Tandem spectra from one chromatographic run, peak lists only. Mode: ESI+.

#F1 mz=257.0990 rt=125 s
85.084	13
113.107	11
134.079	9
140.070	13
158.929	7
161.905	9
187.121	8
194.110	9
196.073	10
205.012	6
211.131	8
217.025	9
229.978	6
235.046	11
236.066	8
237.919	10
239.146	11
254.807	7
255.168	7
257.097	100

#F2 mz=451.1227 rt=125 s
90.975	48
143.938	38
169.108	46
185.093	37
221.105	40
230.064	54
232.975	49
240.911	57
245.064	37
256.888	33
260.933	37
266.068	51
273.104	65
331.174	100
332.171	35
351.033	35
371.118	54
383.153	33
407.452	52
421.061	29
424.165	43
448.202	32

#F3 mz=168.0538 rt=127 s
84.088	4
84.958	15
86.973	5
112.966	5
112.991	5
119.005	6
124.084	5
125.983	14
130.046	5
133.018	5
139.048	7
139.981	10
143.995	10
148.058	14
159.046	6
168.055	100

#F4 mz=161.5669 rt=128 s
84.958	28
113.036	44
114.053	36
118.918	40
121.972	23
126.044	53
135.047	89
137.980	26
139.052	86
139.977	44
146.026	19
147.970	28
148.056	100
149.175	20

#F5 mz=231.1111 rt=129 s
110.961	12
118.064	6
130.063	18
132.074	10
141.958	8
143.066	14
154.064	23
156.073	5
158.098	100
159.099	6
168.071	7
186.936	10
187.064	15
188.048	6
188.075	16
196.079	9
213.150	12
214.078	8
217.143	10
231.114	86

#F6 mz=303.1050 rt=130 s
89.060	21
141.091	14
144.099	21
165.148	14
167.091	10
168.923	12
189.123	11
199.166	18
216.897	14
236.005	11
236.965	12
255.150	13
286.110	9
286.148	10
293.067	11
295.002	10
299.929	14
300.910	13
301.072	11
301.156	17
303.105	100

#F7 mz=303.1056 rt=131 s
119.083	10
132.068	12
144.104	12
151.076	7
167.071	7
184.053	9
199.179	11
201.061	9
207.053	9
211.094	7
222.928	7
227.166	7
230.137	8
234.900	8
238.001	11
252.064	11
257.033	12
258.867	8
259.170	11
276.885	9
301.148	14
303.105	100

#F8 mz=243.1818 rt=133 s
86.095	20
102.089	38
110.024	8
123.114	18
129.107	7
139.071	8
147.079	7
154.088	19
156.098	7
167.876	9
193.136	24
202.107	8
219.032	14
220.046	11
220.882	6
222.081	7
224.074	7
227.122	5
233.044	7
239.147	7
243.183	100

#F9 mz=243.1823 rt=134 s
84.078	7
101.021	11
102.090	8
123.115	28
146.054	8
156.102	7
165.047	7
179.033	10
184.166	5
189.095	7
194.942	6
201.099	9
209.069	6
215.081	9
215.149	7
217.053	6
230.984	8
243.183	100

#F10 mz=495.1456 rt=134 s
149.023	7
153.052	7
209.060	8
216.120	6
221.157	6
223.977	7
227.131	6
228.125	8
259.115	7
266.082	7
268.987	7
278.981	6
279.877	8
293.159	10
309.157	7
358.102	6
375.001	7
376.138	7
376.210	8
415.124	9
436.956	7
495.148	100

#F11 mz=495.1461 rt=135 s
150.055	4
163.114	4
220.138	4
254.113	5
269.080	4
278.016	4
327.137	8
329.071	4
330.072	4
348.863	5
350.792	5
375.202	17
376.194	4
416.004	4
417.165	5
425.855	4
448.010	4
451.405	5
471.694	4
474.141	5
493.098	4
495.150	100

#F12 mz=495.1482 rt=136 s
105.982	5
185.084	5
205.076	4
248.914	4
257.069	4
278.002	4
293.084	4
368.070	7
368.131	5
372.098	8
375.198	8
376.203	11
412.828	5
414.886	4
422.956	4
437.777	4
450.001	4
453.535	5
477.225	4
484.921	4
493.145	6
495.147	100

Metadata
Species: Homo sapiens
Instrument: maXis
Study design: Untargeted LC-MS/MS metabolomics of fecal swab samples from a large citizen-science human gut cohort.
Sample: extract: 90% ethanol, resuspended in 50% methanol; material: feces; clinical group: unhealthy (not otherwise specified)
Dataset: AmericanGut3K dataset
Tags: Fecal
